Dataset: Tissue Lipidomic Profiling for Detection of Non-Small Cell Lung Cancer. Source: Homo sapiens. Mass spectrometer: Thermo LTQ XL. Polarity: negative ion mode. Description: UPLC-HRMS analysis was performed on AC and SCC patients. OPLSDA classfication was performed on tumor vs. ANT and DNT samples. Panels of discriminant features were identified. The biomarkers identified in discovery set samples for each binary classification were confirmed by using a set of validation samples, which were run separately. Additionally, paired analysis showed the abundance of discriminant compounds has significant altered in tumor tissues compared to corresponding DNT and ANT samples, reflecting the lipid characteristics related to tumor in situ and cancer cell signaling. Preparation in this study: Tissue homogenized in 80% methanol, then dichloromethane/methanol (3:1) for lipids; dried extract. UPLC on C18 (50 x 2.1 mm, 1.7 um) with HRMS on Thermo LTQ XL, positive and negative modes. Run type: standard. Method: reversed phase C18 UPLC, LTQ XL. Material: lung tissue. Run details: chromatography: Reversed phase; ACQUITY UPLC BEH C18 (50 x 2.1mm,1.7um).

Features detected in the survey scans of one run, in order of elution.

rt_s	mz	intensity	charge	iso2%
930	187.050	3.5e4	-	-
930	181.136	3.3e4	-	-
931	224.057	5.4e4	-	-
931	266.764	4.2e4	-	-
933	518.989	4.9e4	-	-
933	141.074	4.7e4	-	-
933	295.228	4.3e4	-	-
933	378.918	4.3e4	-	-
933	250.846	4.0e4	-	-
933	407.112	3.5e4	-	-
933	505.099	3.5e4	-	-
933	974.978	3.1e4	-	-
934	503.095	5.3e4	-	-
934	227.057	4.9e4	-	-
934	150.018	4.6e4	-	-
934	237.078	4.3e4	-	-
934	163.039	4.2e4	-	-
934	280.997	4.1e4	-	-
934	219.052	3.6e4	-	-
934	319.022	3.5e4	-	-
934	777.160	3.5e4	-	-
934	131.043	3.4e4	-	-
935	425.142	5.3e4	-	-
935	269.960	4.7e4	-	-
935	111.007	4.2e4	-	-
935	479.060	4.2e4	-	-
935	122.032	3.3e4	-	-
935	121.943	3.1e4	-	-
936	250.044	5.1e4	-	-
936	195.030	4.9e4	-	-
936	184.863	4.1e4	-	-
937	115.039	5.4e4	-	-
937	201.112	4.8e4	-	-
937	224.999	3.7e4	-	-
937	180.766	3.5e4	-	-
938	117.019	4.8e4	-	-
938	109.998	4.8e4	-	-
938	181.086	3.9e4	-	-
938	229.081	3.7e4	-	-
938	123.055	3.6e4	-	-
938	226.073	3.4e4	-	-
940	164.034	4.6e4	-	-
940	185.968	4.3e4	-	-
940	190.061	4.1e4	-	-
940	210.078	4.0e4	-	-
940	125.034	4.0e4	-	-
941	193.051	5.0e4	-	-
941	158.892	4.2e4	-	-
941	423.033	4.1e4	-	-
941	108.027	4.0e4	-	-
941	250.144	3.6e4	-	-
941	113.776	3.6e4	-	-
941	354.705	3.3e4	-	-
941	247.809	3.2e4	-	-
942	301.018	5.2e4	-	-
942	144.044	4.0e4	-	-
942	197.851	4.0e4	-	-
942	308.040	3.9e4	-	-
942	452.923	3.0e4	-	-
943	203.046	5.0e4	-	-
943	435.076	4.7e4	-	-
943	203.940	4.7e4	-	-
943	222.878	4.4e4	-	-
943	280.983	4.3e4	-	-
943	213.077	4.0e4	-	-
943	294.034	3.9e4	-	-
943	219.051	3.7e4	-	-
944	206.942	4.0e4	-	-
944	248.029	3.4e4	-	-
944	265.951	3.0e4	-	-
945	140.034	4.3e4	-	-
945	472.132	2.8e4	-	-
947	212.046	5.2e4	-	-
947	189.030	4.2e4	-	-
947	255.929	3.7e4	-	-
947	255.922	3.1e4	-	-
948	514.064	4.2e4	-	-
948	301.085	4.2e4	-	-
948	475.255	4.0e4	-	-
948	295.228	3.9e4	-	-
948	571.019	3.1e4	-	-
948	237.041	3.1e4	-	-
949	195.030	4.2e4	-	-
949	237.078	4.1e4	-	-
949	606.103	4.1e4	-	-
949	157.086	4.0e4	-	-
949	203.056	3.9e4	-	-
949	178.061	3.7e4	-	-
950	194.035	4.3e4	-	-
950	238.073	4.3e4	-	-
950	204.030	4.1e4	-	-
950	117.044	4.0e4	-	-
950	250.847	3.6e4	-	-
951	139.050	5.3e4	-	-
951	226.073	4.4e4	-	-
951	499.128	4.2e4	-	-
951	353.955	4.2e4	-	-
951	171.055	4.0e4	-	-
951	165.029	3.9e4	-	-
951	221.154	3.7e4	-	-
951	185.968	3.6e4	-	-
951	249.078	2.9e4	-	-
952	700.908	5.1e4	-	-
952	409.084	4.8e4	-	-
952	275.994	4.6e4	-	-
952	214.061	4.5e4	-	-
952	191.018	4.0e4	-	-
952	127.014	3.6e4	-	-
952	545.071	3.4e4	-	-
954	648.915	5.2e4	-	-
954	172.940	5.0e4	-	-
954	432.144	4.5e4	-	-
954	228.160	4.4e4	-	-
954	164.894	4.0e4	-	-
954	252.052	2.7e4	-	-
955	974.978	4.2e4	-	-
955	250.145	3.8e4	-	-
955	150.018	3.8e4	-	-
955	191.035	3.6e4	-	-
955	521.093	3.2e4	-	-
956	212.046	4.5e4	-	-
956	191.945	3.3e4	-	-
956	126.029	3.2e4	-	-
956	197.082	3.2e4	-	-
956	181.375	2.9e4	-	-
957	202.061	4.7e4	-	-
957	144.065	4.7e4	-	-
957	310.931	4.6e4	-	-
957	124.003	4.4e4	-	-
957	205.051	4.2e4	-	-
957	141.045	3.3e4	-	-
957	237.061	3.1e4	-	-
958	177.018	5.4e4	-	-
958	331.066	4.4e4	-	-
959	221.046	5.4e4	-	-
959	283.191	3.4e4	-	-
959	475.255	3.1e4	-	-
961	163.039	3.5e4	-	-
961	113.134	2.6e4	-	-
962	399.067	4.9e4	-	-
962	139.014	4.9e4	-	-
962	225.077	3.7e4	-	-
963	125.034	4.1e4	-	-
963	187.888	3.9e4	-	-
963	228.798	3.2e4	-	-
964	132.867	5.2e4	-	-
964	173.035	3.7e4	-	-
964	275.994	3.6e4	-	-
964	192.041	3.4e4	-	-
964	222.878	3.3e4	-	-
965	472.092	5.2e4	-	-
965	309.174	4.4e4	-	-
965	378.918	4.0e4	-	-
965	247.809	4.0e4	-	-
965	237.078	3.7e4	-	-
965	206.046	3.6e4	-	-
965	374.906	2.5e4	-	-
966	505.029	5.2e4	-	-
966	158.892	4.8e4	-	-
966	123.055	4.4e4	-	-
966	103.975	4.1e4	-	-
966	213.041	4.1e4	-	-
966	700.908	4.0e4	-	-
966	180.766	4.0e4	-	-
966	193.086	3.2e4	-	-
968	219.051	5.0e4	-	-
968	499.129	4.8e4	-	-
968	136.998	4.7e4	-	-
968	179.035	4.4e4	-	-
968	183.004	4.3e4	-	-
968	295.228	3.8e4	-	-
968	112.834	3.5e4	-	-
968	122.043	3.0e4	-	-
969	515.989	4.5e4	-	-
969	181.085	3.8e4	-	-
969	168.988	3.7e4	-	-
969	134.023	3.4e4	-	-
969	290.069	3.4e4	-	-
969	227.128	3.4e4	-	-
970	459.059	4.3e4	-	-
970	111.007	3.8e4	-	-
970	127.002	3.6e4	-	-
971	196.051	4.4e4	-	-
971	275.040	4.0e4	-	-
971	152.063	4.0e4	-	-
971	438.126	3.8e4	-	-
971	115.029	3.2e4	-	-
972	548.150	5.2e4	-	-
972	741.185	4.9e4	-	-
972	518.989	4.9e4	-	-
972	821.527	4.8e4	-	-
972	281.105	4.8e4	-	-
972	185.968	4.6e4	-	-
972	236.057	4.2e4	-	-
972	216.041	4.0e4	-	-
972	195.030	3.8e4	-	-
972	178.061	3.3e4	-	-
973	222.041	4.1e4	-	-
973	202.061	4.1e4	-	-
973	181.138	3.7e4	-	-
